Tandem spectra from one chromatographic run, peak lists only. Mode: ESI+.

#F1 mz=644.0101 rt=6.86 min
Strong (over 30%) | 283.2492; 284.2503; 311.2815
Medium (5 to 30%) | 194.9794; 255.2165; 256.2191; 285.2567; 312.2857; 640.5848; 641.5934
Weak (up to 5%) | 120.9364; 236.9254; 523.4653; 551.5024

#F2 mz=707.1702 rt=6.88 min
Strong (over 30%) | 707.1694
Medium (5 to 30%) | 355.0572; 356.0613; 357.0601; 361.0160
Weak (up to 5%) | 194.9811; 223.0444; 225.0357; 284.9962; 286.9947; 299.0517; 301.0471; 358.0594; 359.0190; 360.0189; 373.0863; 431.0795; 537.4825

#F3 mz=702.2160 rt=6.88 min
Strong (over 30%) | 223.0448; 284.9959; 299.0497; 355.0595; 356.0590; 359.0193
Medium (5 to 30%) | 149.0178; 167.0306; 225.0237; 281.0359; 297.0696; 300.0475; 301.0480; 357.0580; 360.0174; 361.0164; 371.0923; 429.0827

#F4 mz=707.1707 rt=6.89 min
Strong (over 30%) | 707.1702
Medium (5 to 30%) | 223.0449; 299.0490; 355.0619; 356.0614; 357.0588; 361.0216
Weak (up to 5%) | 224.0459; 225.0258; 284.9937; 286.9921; 300.0513; 301.0471; 358.0594; 359.0210; 360.0199; 371.0912; 373.0882

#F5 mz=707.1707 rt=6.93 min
Strong (over 30%) | 707.1692
Medium (5 to 30%) | 299.0479; 355.0611; 356.0611; 357.0578
Weak (up to 5%) | 194.9810; 223.0448; 225.0392; 284.9956; 286.9917; 300.0486; 301.0479; 358.0558; 359.0176; 361.0174; 373.0907; 431.0796; 537.4891

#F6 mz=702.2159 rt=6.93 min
Strong (over 30%) | 223.0442; 284.9950; 299.0484; 355.0600; 356.0595; 359.0190
Medium (5 to 30%) | 194.9816; 225.0246; 281.0377; 285.9961; 300.0472; 341.0058; 357.0575; 360.0196; 361.0177; 371.0910; 429.0829; 430.0851

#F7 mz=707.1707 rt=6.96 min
Strong (over 30%) | 707.1707
Medium (5 to 30%) | 194.9807; 223.0451; 225.0415; 311.2759; 356.0566; 357.0556; 359.0173; 495.2642; 537.4833; 551.3286
Weak (up to 5%) | 224.0473; 284.9969; 300.0518; 355.0592; 360.0175; 361.0207; 607.3900

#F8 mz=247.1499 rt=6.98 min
Strong (over 30%) | 124.0567
Medium (5 to 30%) | 83.0233; 107.0268; 120.0507; 125.0585; 148.0606; 154.0491; 165.0906; 189.0921
Weak (up to 5%) | 70.0282; 98.0290; 153.0434; 206.1225; 245.1148

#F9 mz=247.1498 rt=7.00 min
Strong (over 30%) | 124.0571
Medium (5 to 30%) | 107.0273; 120.0502; 125.0586; 148.0607; 154.0478; 165.0878
Weak (up to 5%) | 65.9941; 70.0256; 83.0246; 98.0259; 103.0252; 149.0620; 172.0872; 189.0905

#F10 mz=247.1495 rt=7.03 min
Strong (over 30%) | 124.0569
Medium (5 to 30%) | 107.0274; 120.0517; 148.0599; 154.0469; 165.0890
Weak (up to 5%) | 83.0246; 98.0283; 103.0216; 125.0599; 189.0889

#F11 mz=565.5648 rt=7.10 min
Strong (over 30%) | 282.2648; 310.2988
Medium (5 to 30%) | 281.2815; 283.2659; 284.2818; 299.2960; 309.3169; 311.2972; 312.3107; 327.3246; 565.5651
Weak (up to 5%) | 146.8826; 300.3012; 328.3234

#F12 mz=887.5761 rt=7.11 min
Strong (over 30%) | 887.5757
Medium (5 to 30%) | 645.3445
Weak (up to 5%) | 194.9832; 299.2450; 300.2471; 383.2178; 595.2992; 617.3094; 631.3292; 646.3564; 717.4610

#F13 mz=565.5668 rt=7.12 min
Strong (over 30%) | 282.2636; 310.2995
Medium (5 to 30%) | 281.2816; 283.2717; 284.2751; 299.2909; 309.3152; 311.2997; 312.3112; 327.3271; 565.5674
Weak (up to 5%) | 190.8793; 256.2477; 285.2811; 300.2970; 328.3283

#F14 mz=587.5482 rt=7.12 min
Strong (over 30%) | 587.5478
Medium (5 to 30%) | 437.1868; 558.0116
Weak (up to 5%) | 213.0929; 284.7934; 289.2014; 311.2787; 585.4338; 585.4869

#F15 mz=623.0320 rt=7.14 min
Strong (over 30%) | 477.9844; 540.0032; 558.0144; 623.0309
Medium (5 to 30%) | 289.9290; 331.9430; 351.9504; 393.9628; 413.9687; 415.9662; 455.9820; 457.9778; 475.9884; 541.0081
Weak (up to 5%) | 269.9210; 353.9447; 373.9564; 395.9609

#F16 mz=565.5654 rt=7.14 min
Strong (over 30%) | 282.2655; 310.2982
Medium (5 to 30%) | 281.2805; 283.2669; 284.2816; 299.2919; 300.2951; 309.3142; 311.3013; 312.3102; 327.3242
Weak (up to 5%) | 95.0498; 313.3230; 328.3283; 563.3041; 565.5738

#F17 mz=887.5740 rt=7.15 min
Strong (over 30%) | 887.5756
Medium (5 to 30%) | 645.3434
Weak (up to 5%) | 194.9800; 299.2472; 647.3492; 717.4760

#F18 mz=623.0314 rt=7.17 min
Strong (over 30%) | 477.9850; 540.0040; 623.0316
Medium (5 to 30%) | 269.9212; 289.9298; 331.9427; 351.9512; 373.9543; 393.9633; 413.9700; 415.9659; 455.9807; 457.9781; 475.9896; 541.0070; 558.0151
Weak (up to 5%) | 353.9446; 395.9607

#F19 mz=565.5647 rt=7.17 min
Strong (over 30%) | 282.2658; 310.2988
Medium (5 to 30%) | 281.2810; 283.2669; 284.2794; 299.2912; 300.2971; 309.3144; 311.3016; 312.3093; 327.3258
Weak (up to 5%) | 285.2844; 298.3322; 328.3316; 563.3162; 563.4153; 565.5638

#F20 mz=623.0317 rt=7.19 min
Strong (over 30%) | 477.9855; 540.0040; 623.0322
Medium (5 to 30%) | 289.9288; 331.9435; 351.9489; 393.9631; 413.9698; 415.9659; 455.9820; 457.9775; 475.9885; 541.0041; 558.0158
Weak (up to 5%) | 269.9208; 290.9142; 291.9249; 353.9476

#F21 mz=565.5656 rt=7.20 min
Strong (over 30%) | 282.2652; 310.2986
Medium (5 to 30%) | 281.2815; 283.2675; 299.2921; 309.3131; 311.3005; 327.3248; 328.3301; 565.5663
Weak (up to 5%) | 105.0372; 284.2786; 300.2936; 312.3078; 563.3441

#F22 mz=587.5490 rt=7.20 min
Strong (over 30%) | 587.5468
Weak (up to 5%) | 184.8680; 225.0879; 419.1208; 437.1926; 438.1908; 558.0179; 585.4407; 586.0415

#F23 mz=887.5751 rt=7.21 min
Strong (over 30%) | 887.5758
Medium (5 to 30%) | 645.3552
Weak (up to 5%) | 194.9820; 631.3360; 646.3700

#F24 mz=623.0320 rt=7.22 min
Strong (over 30%) | 477.9846; 540.0037; 558.0143; 623.0322
Medium (5 to 30%) | 289.9289; 290.9148; 331.9429; 351.9507; 373.9536; 393.9630; 413.9704; 415.9674; 455.9832; 457.9796; 475.9893; 541.0082
Weak (up to 5%) | 287.9329; 353.9447

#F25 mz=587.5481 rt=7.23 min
Strong (over 30%) | 587.5476
Weak (up to 5%) | 413.9659; 419.1089; 437.1946; 475.1839; 475.9893; 531.2488; 558.0174; 585.4835

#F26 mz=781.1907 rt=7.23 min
Strong (over 30%) | 781.1912
Medium (5 to 30%) | 122.0652; 223.0452; 284.9973; 299.0468; 300.0504; 355.0589; 356.0625; 357.0573; 358.0591; 360.0218; 361.0171; 371.0929; 373.0913; 431.0812
Weak (up to 5%) | 105.0380; 301.0490; 429.0854

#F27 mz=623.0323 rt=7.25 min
Strong (over 30%) | 477.9840; 540.0037; 558.0146; 623.0326
Medium (5 to 30%) | 287.9332; 289.9295; 331.9427; 351.9496; 353.9472; 393.9630; 395.9594; 413.9707; 415.9666; 455.9815; 457.9789; 475.9897; 541.0069
Weak (up to 5%) | 291.9240

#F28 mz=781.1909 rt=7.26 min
Strong (over 30%) | 781.1906
Medium (5 to 30%) | 105.0378; 122.0676; 223.0450; 284.9952; 299.0480; 301.0426; 355.0586; 356.0608; 357.0590; 358.0562; 359.0185; 360.0192; 361.0168; 373.0910
Weak (up to 5%) | 225.0257; 300.0493; 371.0912

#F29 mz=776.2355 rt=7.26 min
Strong (over 30%) | 223.0450; 299.0482; 355.0601; 356.0620; 359.0174; 371.0910
Medium (5 to 30%) | 167.0298; 225.0242; 281.0373; 284.9942; 300.0476; 341.0072; 357.0554; 360.0197; 372.0961; 429.0809; 430.0843; 445.1157

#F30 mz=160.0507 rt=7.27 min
Strong (over 30%) | 130.0363
Medium (5 to 30%) | 103.0185; 115.0230; 117.0264; 131.0399; 132.0517; 142.0382; 143.0460; 160.0499
Weak (up to 5%) | 116.0278; 120.0217; 140.0208; 144.0487

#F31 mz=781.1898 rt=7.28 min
Strong (over 30%) | 781.1924
Medium (5 to 30%) | 105.0364; 122.0668; 223.0456; 225.0400; 284.9950; 286.9956; 299.0501; 301.0473; 355.0615; 356.0608; 357.0564; 359.0197; 361.0161; 372.0927; 373.0856; 431.0826; 607.3900

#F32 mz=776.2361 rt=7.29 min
Strong (over 30%) | 284.9952; 299.0480; 355.0601; 356.0620; 359.0185
Medium (5 to 30%) | 167.0299; 223.0438; 224.0463; 225.0240; 281.0358; 357.0552; 360.0203; 361.0175; 371.0928; 372.0946; 373.0852; 429.0823; 431.0775

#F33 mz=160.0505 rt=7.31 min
Strong (over 30%) | 130.0358; 143.0452; 160.0507
Medium (5 to 30%) | 115.0232; 117.0280; 131.0392; 132.0522; 142.0386
Weak (up to 5%) | 120.0267

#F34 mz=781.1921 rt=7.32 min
Strong (over 30%) | 105.0369; 122.0667; 357.0603; 781.1934
Medium (5 to 30%) | 73.0080; 124.0583; 286.9966; 299.0574; 301.0465; 355.0588; 356.0603; 359.0193; 372.0934; 495.2610; 551.3264; 607.3922; 608.3947; 663.4520

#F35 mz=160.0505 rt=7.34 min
Strong (over 30%) | 130.0362; 132.0517; 143.0448; 160.0509
Medium (5 to 30%) | 115.0223; 117.0265; 131.0414
Weak (up to 5%) | 105.0363; 118.0283; 142.0383

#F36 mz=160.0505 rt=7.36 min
Strong (over 30%) | 130.0360; 132.0517; 143.0445
Medium (5 to 30%) | 115.0235; 117.0275; 118.0324; 131.0373; 142.0354; 144.0481; 160.0511

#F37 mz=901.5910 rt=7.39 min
Strong (over 30%) | 901.5894
Weak (up to 5%) | 190.8816; 194.9780; 617.3091; 645.3394; 646.3504; 659.3537; 898.5455

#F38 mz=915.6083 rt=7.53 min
Strong (over 30%) | 915.6056
Medium (5 to 30%) | 645.3475
Weak (up to 5%) | 646.3455; 673.3790

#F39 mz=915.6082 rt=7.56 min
Strong (over 30%) | 915.6072
Weak (up to 5%) | 283.0999; 645.3542; 673.3694

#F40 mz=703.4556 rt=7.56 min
Strong (over 30%) | 194.9806; 703.4538
Medium (5 to 30%) | 299.0473
Weak (up to 5%) | 369.1356; 509.4687; 700.4194; 701.4711

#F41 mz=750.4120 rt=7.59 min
Strong (over 30%) | 709.3834; 710.3871; 711.3816
Medium (5 to 30%) | 712.3821
Weak (up to 5%) | 123.0113; 194.9818; 383.3087; 693.3550; 694.3489; 713.3848

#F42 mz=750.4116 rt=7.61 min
Strong (over 30%) | 709.3830; 710.3868; 711.3823
Medium (5 to 30%) | 712.3823
Weak (up to 5%) | 198.9540; 383.3079; 693.3428; 695.3470; 711.2904; 713.3931; 750.4122

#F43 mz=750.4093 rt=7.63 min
Strong (over 30%) | 709.3838; 710.3871; 711.3853
Medium (5 to 30%) | 712.3879
Weak (up to 5%) | 190.8800; 383.3119; 693.3480; 694.3504; 713.3939; 714.4002; 747.5790

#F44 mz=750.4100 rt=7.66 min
Strong (over 30%) | 709.3824; 710.3869; 711.3831
Medium (5 to 30%) | 712.3846
Weak (up to 5%) | 184.8651; 194.9795; 198.9539; 284.2492; 383.3070; 653.3195; 654.4226; 693.3517; 713.3832; 747.3831

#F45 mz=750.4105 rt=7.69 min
Strong (over 30%) | 709.3821; 710.3845; 711.3835
Medium (5 to 30%) | 712.3853
Weak (up to 5%) | 184.8660; 194.9808; 209.0595; 267.1049; 283.2489; 653.3301; 693.3538; 694.3466; 709.2904; 713.3895; 750.4189

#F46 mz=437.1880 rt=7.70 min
Strong (over 30%) | 437.1863
Medium (5 to 30%) | 179.0426; 184.8659; 222.0981; 230.2334; 267.0995; 435.2175; 435.2579

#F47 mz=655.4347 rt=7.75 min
Strong (over 30%) | 460.2918; 461.2932; 655.4343
Medium (5 to 30%) | 244.1095; 283.2458; 297.2687; 311.2822; 445.2646; 446.2725; 462.2902; 478.3007
Weak (up to 5%) | 95.0505; 105.0389; 123.0099; 284.2498; 370.3251; 398.3552; 417.2414

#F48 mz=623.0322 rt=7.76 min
Strong (over 30%) | 477.9855; 540.0040; 558.0137; 623.0319
Medium (5 to 30%) | 289.9300; 291.9244; 331.9429; 351.9503; 373.9558; 393.9632; 395.9599; 413.9702; 415.9660; 455.9833; 457.9792; 475.9912; 541.0058
Weak (up to 5%) | 287.9323

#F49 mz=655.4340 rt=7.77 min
Strong (over 30%) | 445.2668; 460.2904; 461.2931; 655.4351
Medium (5 to 30%) | 244.1123; 283.2468; 297.2657; 311.2841; 443.2826; 462.3020
Weak (up to 5%) | 197.0526; 245.0958; 255.1188; 269.2340; 403.2181; 446.2626; 537.4916; 653.2811

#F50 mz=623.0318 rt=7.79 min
Strong (over 30%) | 477.9861; 540.0045; 558.0146; 623.0316
Medium (5 to 30%) | 289.9289; 291.9262; 331.9436; 351.9495; 373.9567; 393.9630; 413.9710; 415.9654; 455.9817; 457.9794; 475.9890; 541.0067
Weak (up to 5%) | 269.9217; 329.9466

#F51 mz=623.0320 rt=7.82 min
Strong (over 30%) | 477.9849; 540.0036; 558.0147; 623.0310
Medium (5 to 30%) | 289.9303; 311.9336; 331.9428; 351.9513; 393.9621; 413.9715; 415.9642; 455.9825; 457.9760; 475.9883; 541.0051
Weak (up to 5%) | 290.9147; 333.9377; 478.9826

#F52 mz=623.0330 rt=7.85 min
Strong (over 30%) | 477.9850; 540.0042; 623.0315
Medium (5 to 30%) | 287.9344; 290.9109; 331.9420; 351.9490; 393.9633; 413.9680; 415.9658; 455.9816; 457.9778; 475.9912; 541.0065; 558.0150
Weak (up to 5%) | 289.9279; 353.9456; 373.9543

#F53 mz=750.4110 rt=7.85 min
Strong (over 30%) | 709.3815; 710.3862; 711.3826
Medium (5 to 30%) | 712.3855
Weak (up to 5%) | 693.3533; 695.3464; 713.3858

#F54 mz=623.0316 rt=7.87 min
Strong (over 30%) | 477.9832; 540.0040; 623.0309
Medium (5 to 30%) | 289.9292; 331.9426; 351.9515; 353.9443; 393.9632; 413.9697; 415.9660; 455.9832; 457.9786; 475.9899; 541.0063; 558.0152
Weak (up to 5%) | 125.9617; 269.9224; 291.9281

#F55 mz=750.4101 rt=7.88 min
Strong (over 30%) | 709.3822; 710.3857; 711.3827
Medium (5 to 30%) | 712.3855
Weak (up to 5%) | 693.3500; 695.3434; 713.3880; 750.4106

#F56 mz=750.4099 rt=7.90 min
Strong (over 30%) | 709.3821; 710.3859; 711.3817
Medium (5 to 30%) | 712.3854
Weak (up to 5%) | 653.3216; 693.3560; 694.3549; 713.3859; 750.4058

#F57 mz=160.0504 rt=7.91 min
Strong (over 30%) | 130.0369; 143.0455
Medium (5 to 30%) | 115.0242; 116.0243; 117.0256; 132.0515; 160.0501
Weak (up to 5%) | 120.0250

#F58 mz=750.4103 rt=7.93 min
Strong (over 30%) | 709.3827; 710.3859; 711.3817
Medium (5 to 30%) | 712.3845
Weak (up to 5%) | 693.3552; 694.3517; 695.3478; 713.3868

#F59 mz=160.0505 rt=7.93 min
Strong (over 30%) | 130.0359
Medium (5 to 30%) | 103.0202; 115.0230; 117.0266; 131.0422; 132.0523; 140.0218; 143.0464; 160.0524
Weak (up to 5%) | 133.0548

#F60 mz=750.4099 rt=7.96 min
Strong (over 30%) | 709.3825; 710.3855; 711.3818
Medium (5 to 30%) | 712.3871
Weak (up to 5%) | 653.3164; 693.3525; 695.3540; 713.3918; 750.4087

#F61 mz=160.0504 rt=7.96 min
Strong (over 30%) | 130.0359; 132.0516; 160.0519
Medium (5 to 30%) | 105.0364; 115.0223; 117.0269; 142.0358; 143.0471; 158.0367
Weak (up to 5%) | 144.0508

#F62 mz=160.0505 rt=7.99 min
Strong (over 30%) | 130.0362
Medium (5 to 30%) | 115.0233; 117.0262; 131.0407; 132.0517; 143.0462; 160.0499
Weak (up to 5%) | 116.0294; 118.0319; 133.0284; 133.0551; 158.0338

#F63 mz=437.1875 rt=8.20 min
Strong (over 30%) | 437.1879
Medium (5 to 30%) | 184.8682; 267.0946; 303.1050; 435.2065

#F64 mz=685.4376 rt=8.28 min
Strong (over 30%) | 685.4373
Weak (up to 5%) | 311.2835

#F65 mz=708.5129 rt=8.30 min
Strong (over 30%) | 495.2630; 496.2650; 551.3254; 552.3312; 607.3904; 608.3915; 663.4529; 664.4576
Medium (5 to 30%) | 439.1988; 497.2733; 553.3314; 609.3990
Weak (up to 5%) | 226.9304; 311.2800; 383.1330; 423.1823; 437.1866; 665.4500

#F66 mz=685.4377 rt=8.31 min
Strong (over 30%) | 685.4370

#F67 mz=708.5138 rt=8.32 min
Strong (over 30%) | 495.2612; 496.2669; 551.3267; 552.3293; 607.3878; 608.3945; 663.4541; 664.4619
Medium (5 to 30%) | 439.1995; 440.1984; 497.2711; 553.3316; 609.3951; 665.4613
Weak (up to 5%) | 311.2805; 383.1355; 666.4615; 706.4128

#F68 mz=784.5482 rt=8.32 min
Strong (over 30%) | 105.0369; 122.0664; 124.0570; 495.2624; 551.3263; 607.3883; 663.4553
Medium (5 to 30%) | 106.0399; 123.0686; 439.1926; 440.1999; 496.2674; 552.3331; 608.3945; 609.4050; 664.4531; 782.5071
Weak (up to 5%) | 665.4540

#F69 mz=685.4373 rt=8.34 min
Strong (over 30%) | 685.4373

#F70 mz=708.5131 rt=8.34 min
Strong (over 30%) | 495.2627; 496.2657; 551.3270; 552.3308; 607.3920; 608.3970; 663.4551; 664.4581
Medium (5 to 30%) | 439.2016; 440.2002; 497.2652; 553.3319; 609.3920; 665.4520
Weak (up to 5%) | 383.1284; 537.4917; 705.3600; 708.5123

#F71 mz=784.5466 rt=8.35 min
Strong (over 30%) | 105.0373; 122.0662; 124.0569; 495.2618; 551.3256; 607.3909; 663.4548
Medium (5 to 30%) | 106.0402; 123.0714; 496.2643; 552.3277; 608.3928; 609.3912; 664.4534; 665.4638; 781.4927
Weak (up to 5%) | 439.1955; 497.2699

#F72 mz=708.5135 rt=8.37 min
Strong (over 30%) | 495.2631; 496.2670; 551.3279; 552.3301; 607.3931; 608.3939; 663.4564; 664.4596
Medium (5 to 30%) | 439.1957; 497.2720; 553.3342; 609.3967
Weak (up to 5%) | 383.1331; 423.1832; 440.2036; 665.4670

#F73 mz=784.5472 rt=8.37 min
Strong (over 30%) | 105.0376; 122.0664; 124.0575; 495.2635; 551.3285; 607.3903; 663.4556
Medium (5 to 30%) | 106.0386; 123.0696; 198.9497; 439.1945; 496.2651; 552.3314; 608.3925; 609.3941; 664.4582
Weak (up to 5%) | 665.4573; 784.5503

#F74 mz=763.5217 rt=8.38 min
Strong (over 30%) | 101.0378
Medium (5 to 30%) | 102.0391; 102.0953; 194.9792; 226.9336; 551.3316; 607.3959; 608.3973; 663.4569
Weak (up to 5%) | 161.0681

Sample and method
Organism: Staphylococcus sp.
MS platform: impact HD
Sample: medium: TSB; setting: human skin isolate; material: culture extract of skin isolate; extract: SPE HLB, 100% MeOH elution
Project: Human Skin Microbiome Isolates
Tags: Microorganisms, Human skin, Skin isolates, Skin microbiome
